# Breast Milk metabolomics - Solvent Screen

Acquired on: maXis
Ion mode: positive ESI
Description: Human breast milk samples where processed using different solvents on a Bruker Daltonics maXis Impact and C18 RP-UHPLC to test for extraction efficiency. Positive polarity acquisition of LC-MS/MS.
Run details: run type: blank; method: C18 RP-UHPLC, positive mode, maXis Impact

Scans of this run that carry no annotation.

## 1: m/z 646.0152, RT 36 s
168.9053:80 241.1178:82 301.0748:77 334.9083:77 352.8663:99 358.8360:122 363.1112:74 369.3729:124 371.8795:106 412.8716:97 420.3655:111 427.3473:116 428.5234:121 454.8398:87 460.8968:82 465.4958:117 466.7748:92 472.8327:101 504.7926:77 506.8000:102 509.3001:90 510.7996:72 535.8587:119 536.7702:119 546.8059:90 554.0392:107 571.1091:101 578.2880:72 583.7744:74 587.7338:85 602.0216:79 622.0262:89 630.7925:80 635.4692:87 644.0085:1000 646.0118:136

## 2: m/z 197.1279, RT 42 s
84.0330:97 84.9594:110 98.0627:89 103.8626:84 106.9924:116 115.0584:83 116.9766:94 120.9524:296 120.9729:81 121.0756:90 122.9596:100 124.1085:90 125.0070:91 125.1649:90 128.9561:93 134.9381:96 134.9890:100 135.9400:94 136.9570:93 138.0657:157 138.9543:186 139.9472:86 140.9557:144 141.0678:99 143.0295:89 146.9670:84 148.9570:86 152.9514:161 154.0715:170 156.9629:610 157.9604:153 168.9184:86 174.9741:1000 176.9795:330 192.9845:171 194.9970:94

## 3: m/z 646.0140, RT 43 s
211.1432:53 323.2325:49 342.8929:57 379.2836:62 391.4466:47 406.3500:59 414.7599:49 427.8980:49 429.8658:45 447.8294:47 447.8799:52 451.7501:69 454.8481:48 465.8217:53 472.0159:52 490.7780:56 491.8752:51 493.3841:48 496.7411:52 497.8448:48 500.8076:49 504.7969:48 507.4757:61 515.8120:47 517.5290:58 518.1578:45 523.7611:49 525.4913:52 527.8772:55 539.3615:64 564.2767:47 571.0985:51 578.7659:46 603.0315:45 622.0170:113 644.0092:1000

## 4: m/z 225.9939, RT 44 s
50.0639:124 74.9722:90 89.0195:89 91.0547:130 96.9360:107 98.9683:131 104.9571:170 120.9579:240 123.1052:90 138.9635:494 139.9662:116 140.9687:89 156.1305:155 156.9736:450 157.9740:101 165.8014:106 166.9595:288 169.8936:92 170.9601:94 174.0933:119 174.9047:121 174.9836:1000 175.0415:111 179.9674:118 181.0945:95 184.9320:102 184.9698:254 185.9715:101 186.9731:94 191.0341:95 193.9385:116 200.9432:118 202.9743:89 203.0139:118 205.9560:121 216.8484:95

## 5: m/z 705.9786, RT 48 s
400.1150:88 414.8165:92 442.1308:75 444.8434:66 445.8124:65 463.3281:105 472.3312:67 476.7698:74 493.8213:97 494.4090:82 503.9621:75 509.8070:69 513.4399:92 519.1356:109 521.8748:92 533.9598:70 550.9086:83 551.5106:84 562.0018:122 582.0302:98 602.0215:227 605.7192:74 617.2017:73 627.7355:69 629.1259:80 637.9719:71 644.0106:1000 644.2685:66 644.9549:79 645.0092:93 646.8443:75 650.0283:66 678.9940:67 685.2817:66 685.9676:107 705.9752:402

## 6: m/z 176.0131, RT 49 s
76.9333:250 78.9834:340 78.9957:288 89.9259:325 104.9859:283 106.9938:269 107.1005:217 111.1144:127 115.9365:165 116.9318:151 116.9768:307 120.0193:231 120.9550:344 121.9390:175 122.9542:142 125.0072:222 126.9079:255 130.9662:193 132.9024:217 133.9242:245 133.9757:377 138.9508:453 138.9653:797 139.9439:226 140.9554:269 141.0207:189 142.9844:264 148.9449:212 153.9376:241 156.9621:1000 156.9948:292 157.9641:222 158.9691:514 160.0847:255

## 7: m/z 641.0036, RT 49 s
85.0291:584 200.0060:317 280.7120:342 290.8941:366 300.0616:447 338.8925:335 396.9761:329 404.3170:335 420.1455:335 420.8466:373 439.2516:366 439.8642:410 448.5070:441 450.8043:410 455.9890:410 463.8332:329 476.7916:484 479.2951:360 479.7130:342 489.3787:366 495.2404:329 505.0695:416 515.8076:373 537.9985:335 540.4285:416 544.8693:428 548.0384:335 549.0068:385 573.8223:385 582.0657:453 593.4099:335 593.7441:329 602.0255:1000 602.0997:323 603.0280:379 631.0071:578

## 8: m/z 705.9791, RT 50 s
313.2117:60 352.0341:62 375.8576:64 396.7860:75 397.3445:72 398.2287:62 398.8080:62 403.9774:86 406.2459:62 409.8196:58 422.8063:64 424.8238:102 473.2780:58 492.8633:87 507.9328:58 513.7825:58 538.0605:67 540.0312:59 551.8376:93 575.8240:63 582.0053:144 600.7834:71 602.0208:226 610.3908:88 640.7215:59 641.0839:67 643.7895:69 644.0105:1000 645.0096:262 645.0680:64 646.0070:58 677.0377:60 689.9989:65 690.7197:72 693.8474:62 705.9791:209

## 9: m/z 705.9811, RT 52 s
321.6655:68 332.1528:73 377.9918:66 398.9628:66 432.7846:66 448.8734:72 460.9864:71 481.5651:101 526.7954:75 531.2441:75 539.0246:102 552.4131:72 559.1792:67 560.8962:67 564.9570:81 567.1752:66 567.2793:76 597.7513:72 602.0236:235 602.7485:72 603.0072:73 603.0540:66 603.9546:71 621.7833:76 622.0157:115 637.2393:77 643.9256:69 644.0075:1000 645.0071:281 645.9112:73 652.7833:66 659.9810:91 662.0596:76 667.9649:72 685.9992:77 705.9803:207

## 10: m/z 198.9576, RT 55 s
88.9839:76 99.0099:93 106.9928:125 116.9748:71 120.9520:183 121.0976:81 122.9482:105 126.1299:77 131.0026:101 137.1060:76 138.9591:343 139.9497:76 140.9576:124 140.9734:121 143.0747:81 148.9498:87 152.9514:68 152.9698:84 153.9401:66 154.0141:75 155.9766:83 156.0834:66 156.9676:381 157.0224:81 157.9666:127 158.9700:193 168.9699:89 169.1329:71 171.9675:66 174.9733:1000 176.9789:318 177.9836:80 178.9838:127 179.9808:86 180.9501:76 193.9825:66

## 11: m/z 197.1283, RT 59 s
98.0568:115 104.9065:87 106.9908:186 107.0861:87 116.9365:82 116.9813:87 120.9526:177 121.0625:127 122.9508:100 129.9626:88 134.9382:84 136.0141:96 138.0689:97 138.9579:235 139.9543:213 140.9602:84 142.9629:87 146.0455:96 148.9764:91 152.9494:97 154.0720:96 154.9380:93 155.0717:96 156.9647:487 157.0334:82 158.0514:88 158.9706:139 174.9756:1000 175.9751:195 176.9799:261 177.9861:115 181.9676:108 185.9552:117 192.9828:88 194.9915:180 195.0949:91

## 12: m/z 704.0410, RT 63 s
86.9072:63 87.0518:67 291.9155:83 309.8819:49 386.9091:67 435.7713:50 444.7806:55 480.7671:55 487.2921:58 510.7994:49 515.2523:57 518.0492:62 531.1664:64 532.2800:55 536.2774:55 557.7698:71 561.5319:50 572.7560:50 578.8712:49 582.0286:72 586.7654:52 586.8136:51 592.7708:58 598.7501:53 601.2073:63 602.0236:58 603.0379:55 603.1047:48 622.0386:62 625.0590:62 627.6908:61 644.0098:1000 645.0124:182 646.0002:52 648.0818:49 657.3316:53

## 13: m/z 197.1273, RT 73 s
57.8960:126 89.9372:139 97.0378:124 98.0589:94 106.9524:99 106.9925:137 109.0887:96 116.9726:112 118.0263:112 119.0001:115 120.9524:243 122.9509:94 124.1086:91 125.0137:99 127.9423:112 128.0368:117 134.9426:91 138.9530:334 139.9545:94 140.9557:123 152.9484:101 156.9699:595 157.9602:215 158.9693:89 159.9339:99 163.0003:108 170.9940:117 171.0330:98 174.9739:1000 175.9743:98 176.9803:197 177.9279:92 179.9274:119 189.0146:123 192.9807:346 194.9075:117

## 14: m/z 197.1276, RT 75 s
60.0346:73 78.9939:47 84.9583:67 95.0527:74 100.0729:44 106.9890:52 116.9318:57 116.9812:52 120.9516:66 122.9442:52 125.0026:85 129.0081:45 132.9574:46 136.9315:46 136.9640:61 138.0666:55 138.9534:226 139.9525:75 140.9586:49 150.0338:56 152.9577:83 155.9865:51 156.9661:256 157.0185:71 157.9615:53 158.9688:116 159.0351:51 166.9604:47 166.9809:47 168.0693:47 168.9647:62 170.9612:87 172.9935:53 174.9751:1000 176.9855:134 192.9836:159

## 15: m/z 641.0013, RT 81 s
173.9334:508 226.9482:419 239.8846:452 272.0210:524 315.1495:468 316.8917:403 333.2187:419 341.2459:452 351.0463:492 391.8872:508 397.8597:403 424.3608:484 424.3936:605 428.9637:557 434.8879:460 447.8378:702 457.3146:500 460.3122:452 460.4828:419 461.9556:508 466.2895:492 466.8305:492 471.8561:605 474.7623:452 477.9381:573 492.2808:476 502.0139:508 517.3210:468 517.9135:597 522.0110:444 528.7225:484 533.9323:508 574.4175:492 597.9460:427 602.0165:1000 602.0848:419

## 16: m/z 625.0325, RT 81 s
393.9689:47 475.9931:45 477.9891:57 540.0046:151 558.0148:54 622.0281:1000 623.0308:344

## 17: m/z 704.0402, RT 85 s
211.1433:52 352.8813:57 371.9793:51 400.6642:54 432.7848:54 435.0581:58 436.0205:84 448.1578:51 467.2130:70 474.3469:69 487.9376:53 490.1003:67 492.8237:58 492.9561:54 493.8127:57 517.2670:54 534.8148:59 551.7864:58 553.7587:54 559.8800:62 562.7859:51 583.0015:63 583.3039:98 595.7998:65 597.9803:52 602.0223:85 603.0112:101 604.0330:57 637.8066:64 637.9723:69 644.0116:1000 644.1058:66 645.0131:209 665.9638:61 685.9666:82 686.0155:64

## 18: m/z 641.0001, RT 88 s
49.9698:252 163.8314:324 206.9701:324 231.1693:234 247.0870:302 290.8909:243 297.9890:248 308.2536:248 311.8975:315 320.0029:288 359.8573:284 361.2673:266 388.0917:333 410.9191:311 418.4442:261 428.9228:311 434.8384:248 446.8615:243 450.0493:293 450.8383:293 455.2937:257 455.9816:401 462.3362:302 479.2474:333 482.0104:293 490.2852:315 490.6727:297 499.7675:311 519.6614:243 537.9962:459 547.7362:329 561.2591:378 581.1264:284 589.6053:284 602.0178:1000 637.9724:464

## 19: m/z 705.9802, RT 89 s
84.9619:59 268.9449:68 435.9833:69 438.8395:61 454.8188:55 521.5620:66 551.2638:63 554.9852:53 557.9440:49 562.0177:61 569.4834:70 580.7672:55 581.9558:67 585.8177:70 602.0187:260 603.0166:49 603.1053:64 606.3756:59 621.2881:85 622.0275:147 624.0461:57 625.8848:59 628.3489:50 637.9620:55 638.1181:77 641.2403:76 641.3812:54 644.0085:1000 644.1048:83 645.0114:228 646.0162:52 648.3220:56 659.9901:91 685.9724:73 703.9956:72 705.9776:308

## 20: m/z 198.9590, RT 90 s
70.0255:72 78.9932:78 81.9433:79 106.9923:127 114.0161:66 116.9340:75 116.9808:95 120.9549:154 122.9480:106 124.1131:68 126.0785:74 132.9507:68 138.9620:505 139.9487:81 140.9570:120 141.9453:89 152.9774:102 154.9456:91 156.9673:382 157.0062:71 157.9668:119 158.9667:112 161.9413:68 161.9643:83 166.0371:75 166.9785:90 168.9608:77 174.1224:71 174.9470:78 174.9755:1000 175.9746:74 176.9801:265 178.9902:69 181.9651:79 192.9842:162 194.9921:85

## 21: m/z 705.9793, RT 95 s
88.0768:41 416.8884:43 470.9718:45 477.9994:46 478.8820:49 483.8146:42 489.7793:43 509.9331:41 517.9967:60 531.9503:44 545.7748:44 550.7831:56 575.4619:41 591.7554:48 602.0278:101 644.0084:1000 645.0109:179 686.9764:53 705.9805:214

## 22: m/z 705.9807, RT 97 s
88.9540:46 190.0491:53 362.8652:43 365.3915:56 367.9990:43 382.9590:45 392.8246:74 410.8587:48 418.8632:49 441.8219:43 458.8594:43 468.1503:43 478.0147:43 501.4711:47 503.3023:45 528.2842:54 528.7823:48 530.7634:55 543.2745:46 555.2239:47 555.7982:50 558.4230:42 558.5452:49 582.0105:44 583.4385:44 593.6524:81 593.7638:73 602.0210:122 623.0235:42 630.7704:41 644.0104:1000 645.0140:300 645.4099:45 646.0160:77 648.7979:41 705.9793:171

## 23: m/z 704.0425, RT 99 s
84.9100:62 197.1292:51 353.9500:53 368.8764:53 394.9233:80 468.8386:53 472.0593:60 476.9393:93 483.3379:72 494.3164:57 508.7799:53 513.7556:57 522.8428:59 530.0811:69 532.3673:105 532.8398:52 533.2988:68 536.2960:53 536.9960:59 540.4564:84 541.9731:66 553.9364:52 554.9100:53 556.7236:61 561.3154:71 586.4286:52 600.7689:57 602.0264:160 622.0105:65 639.9670:54 644.0078:1000 645.0116:296 646.0278:94 657.9792:94 677.9794:89 695.2462:53

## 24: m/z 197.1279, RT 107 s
84.9338:91 93.0708:110 100.0730:83 106.9874:91 110.0640:135 113.9439:107 116.9727:97 120.9543:191 123.0104:130 123.0391:92 124.1108:180 134.9399:84 134.9961:94 138.0643:91 138.9522:593 139.9487:94 140.9098:118 140.9594:211 141.0514:102 141.9547:81 144.9211:99 151.0778:84 154.0759:88 156.9653:512 157.9598:173 158.9299:92 158.9691:154 170.9690:144 174.9759:1000 175.9685:144 176.9769:318 177.2286:83 185.0429:104 192.9932:183 194.9389:89 194.9933:125

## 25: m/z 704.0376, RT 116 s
412.8516:46 449.0926:41 468.8818:40 476.7789:42 502.7985:41 602.0188:55 612.7852:40 622.0226:41 644.0096:1000 645.0161:105

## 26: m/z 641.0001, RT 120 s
149.0202:298 191.9568:337 200.1382:348 266.1583:420 317.0015:348 319.0860:321 331.9594:282 356.3776:304 402.3011:287 414.9625:343 428.8516:520 429.8536:298 446.8638:337 447.3502:298 447.8296:298 451.9616:343 468.4341:287 477.9889:287 478.8253:387 480.9896:309 488.8309:304 489.0974:370 508.2599:309 509.7848:309 516.7924:343 528.7775:298 533.9095:370 571.1589:343 582.0155:359 594.0010:354 597.9548:315 602.0264:1000 603.0186:359 603.7349:287 632.1563:768 637.9722:359

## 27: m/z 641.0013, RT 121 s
100.9818:213 253.0944:209 263.9221:218 311.0029:251 323.1040:201 333.8539:251 346.9135:356 378.8930:247 385.3628:293 406.9195:318 409.3732:280 411.7940:268 413.9792:402 426.8504:247 429.3016:226 434.3080:276 449.8174:205 450.2349:284 454.7848:268 458.9743:213 481.1292:226 484.3524:305 485.9505:218 495.7805:318 506.8359:209 512.3329:222 536.9500:260 543.0058:247 546.3507:264 552.4357:264 562.0977:268 593.1729:234 602.0190:1000 603.0227:632 604.0233:209 618.7982:243

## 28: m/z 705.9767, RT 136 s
84.9123:79 276.0190:70 288.9174:68 357.2635:59 380.8337:76 405.8292:71 413.1380:59 435.8169:80 438.3270:69 443.9676:63 448.8353:61 480.8803:60 496.0811:71 499.7760:82 505.8380:62 516.4260:83 522.7758:59 529.9617:61 532.2339:87 542.8618:89 548.7997:76 561.7960:77 562.3894:68 573.3174:64 602.0254:191 605.0198:64 606.7225:95 619.2329:61 619.9702:63 622.0756:63 644.0101:1000 645.0142:164 646.0125:106 657.9636:91 685.9824:61 705.9747:447

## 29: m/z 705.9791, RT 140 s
84.9596:75 86.9128:60 187.0656:62 221.0960:66 335.9458:62 351.0910:79 355.2001:75 378.8386:56 398.8278:59 423.3009:69 430.9174:74 467.5008:63 478.3859:56 481.3513:87 482.7587:62 486.8227:66 487.2131:60 487.4852:67 494.8025:54 500.8611:64 532.5231:56 534.9341:65 552.5289:103 555.3969:56 571.2585:66 575.0800:64 578.2544:61 602.0236:111 629.6097:56 644.0120:1000 645.0074:195 645.1317:59 645.9903:59 685.8903:62 690.0980:59 705.9853:172

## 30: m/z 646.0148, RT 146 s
211.1462:85 318.0358:77 331.2116:77 395.3184:70 400.8949:81 414.1692:115 419.1926:67 424.4183:90 426.8625:70 431.4830:93 446.8668:73 448.9071:67 459.8604:74 463.7605:108 466.8127:67 467.2989:88 472.3314:77 480.8021:67 484.3698:76 493.8038:88 494.9353:85 496.4755:117 496.7989:80 500.8078:124 502.9097:95 516.3620:66 518.3027:70 525.8059:68 526.5309:104 533.7855:70 558.7798:88 568.9756:73 577.0649:110 592.7806:71 609.9980:66 644.0104:1000

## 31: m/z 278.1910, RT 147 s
81.0729:144 84.9603:153 91.0518:120 105.0695:109 106.0682:114 116.0650:116 140.9239:120 146.0672:137 149.0233:322 152.9207:139 165.9704:109 170.9290:111 179.0835:148 191.0860:315 193.9714:114 194.9111:167 196.9237:120 198.9299:211 199.9279:123 200.9263:121 201.9166:136 204.0832:113 205.1051:164 214.8130:139 216.9458:262 217.1142:116 219.8829:139 222.9562:123 226.9663:109 234.9490:1000 236.9484:130 238.9374:111 239.9312:109 247.9126:129 252.9608:160 254.9509:162

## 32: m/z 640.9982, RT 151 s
165.0600:377 226.0359:255 331.2135:250 331.9609:250 341.8559:307 352.9522:269 360.3665:250 370.8644:241 377.3737:325 378.8774:245 379.8608:316 397.8876:260 406.9675:260 407.8301:245 411.4148:302 428.5152:297 429.8536:368 444.8856:260 448.8777:335 453.8611:241 457.9101:264 460.1418:349 473.5203:260 474.3208:288 477.9818:269 519.6931:274 521.8387:453 536.8374:264 547.0985:264 557.1224:288 560.8729:278 565.1273:264 588.7451:297 602.0192:1000 622.0251:245 632.2812:269

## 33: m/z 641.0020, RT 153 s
150.1044:343 245.9727:378 290.2570:378 293.1429:302 309.9520:314 313.2082:314 315.7816:390 322.0364:343 365.3115:355 384.0643:308 400.7953:308 405.3525:326 413.9952:308 426.8666:297 435.3855:308 441.2243:372 444.2945:378 449.8003:308 459.4554:314 460.8114:302 462.8020:314 467.4535:413 468.8126:366 475.7981:407 475.9889:384 478.9861:308 496.7323:331 503.2261:395 515.0223:331 518.7689:424 523.0836:337 524.7215:384 564.7066:343 579.9191:360 587.2375:320 602.0227:1000

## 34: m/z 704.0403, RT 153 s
301.1541:102 361.8821:60 389.8554:82 405.2609:68 411.8825:69 439.8725:78 445.1035:82 465.8304:56 468.7911:61 487.8320:72 508.7798:79 509.1789:58 515.7985:104 525.7967:58 526.8547:82 527.2518:95 528.8322:60 530.8318:78 539.7355:68 548.3036:87 550.7081:61 563.4036:88 576.0815:82 583.0300:72 602.0207:130 603.0147:138 605.7585:58 622.0281:94 626.4613:67 639.9719:58 644.0114:1000 644.0900:64 645.0101:373 646.0173:95 685.9467:60 687.9899:59

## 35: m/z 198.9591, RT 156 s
70.8898:63 93.0708:63 96.9340:122 106.9922:120 108.0427:63 116.9303:82 119.0499:52 120.9534:117 122.9496:51 134.8851:54 134.9428:71 138.9540:322 139.9512:75 140.0144:52 140.9577:228 150.9536:87 153.9573:56 154.0702:51 155.0816:66 156.9633:508 157.9539:69 157.9739:59 158.9690:180 161.9563:79 165.2029:80 168.9259:57 168.9724:67 169.9635:61 174.9744:1000 175.9716:94 175.9948:61 176.9791:272 177.9920:70 182.9719:67 192.9839:156 194.9949:62

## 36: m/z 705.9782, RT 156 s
84.9209:70 114.1009:70 316.0605:73 346.9872:50 360.0267:56 411.2774:49 462.8617:49 471.3121:52 489.3741:60 496.8118:48 512.8229:49 517.5378:49 520.5359:57 520.9986:49 525.7463:56 526.8134:60 535.1684:49 537.7513:53 542.8339:57 544.1361:67 548.5641:51 549.8172:49 549.9757:59 568.5628:50 582.0175:66 584.8263:61 589.2766:60 602.0201:179 623.9957:49 644.0095:1000 645.0067:185 645.0634:52 667.9902:52 685.0521:49 685.9655:62 705.9859:89

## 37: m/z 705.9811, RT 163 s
125.0293:59 288.9276:60 316.1207:80 341.9071:54 356.9142:57 382.3753:53 393.0804:56 422.7530:67 456.3416:60 460.7003:64 473.7493:64 481.4297:63 482.4596:56 492.4175:61 507.9460:67 508.8200:54 521.8203:60 530.0259:63 530.3463:82 548.5176:90 557.9247:55 579.9190:56 585.2014:63 586.2502:82 588.2686:61 592.3691:68 602.0268:164 604.0276:65 622.0219:107 633.1259:59 636.1656:59 644.0104:1000 644.1524:57 645.0161:135 687.7604:72 705.9803:112

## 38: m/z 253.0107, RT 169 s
91.0529:66 99.9857:77 116.9296:63 120.9795:64 127.0043:81 131.9805:82 145.0287:62 145.9278:61 156.9737:53 166.0139:57 166.9635:77 170.9602:62 174.9801:63 190.9627:69 193.9437:61 194.7945:55 195.8502:55 195.9588:60 196.8976:82 198.9318:315 199.9219:75 205.9446:69 208.9193:56 213.2600:56 213.9777:80 216.9421:355 218.9360:60 221.9215:63 223.9427:81 225.8655:63 230.9245:70 233.9156:67 234.9526:1000 235.0753:74 235.9524:196 236.9513:136

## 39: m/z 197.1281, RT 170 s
100.9379:109 104.0572:84 106.9895:136 116.9318:121 120.9536:293 124.0399:118 126.0293:102 127.0826:109 129.0690:84 134.9383:98 136.9757:109 138.0713:107 138.9548:198 140.9620:109 153.0707:134 154.0782:93 155.0544:111 156.9650:581 158.9681:243 159.0101:120 161.9564:127 164.0756:98 169.1275:91 172.9648:141 174.9765:1000 175.0230:109 175.9710:207 176.9776:566 178.0685:120 178.9502:104 188.9763:98 190.9627:89 192.9829:188 193.9797:98 194.9793:91 194.9961:143

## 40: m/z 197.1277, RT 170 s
78.9860:179 84.9613:111 96.9928:124 100.1008:120 109.9583:102 114.9519:129 116.9790:106 120.9529:516 122.9685:99 124.0908:106 124.1152:133 124.9974:122 127.0086:117 134.9914:111 135.9608:129 137.0446:118 138.9528:704 139.9516:267 140.9560:179 148.9619:136 149.0323:122 150.9555:115 152.9501:100 156.9650:837 157.0210:104 157.9740:240 158.9733:168 171.0387:118 174.9746:1000 175.9792:194 176.9803:219 178.9528:125 183.9061:102 184.9536:118 192.9852:215 195.0137:131
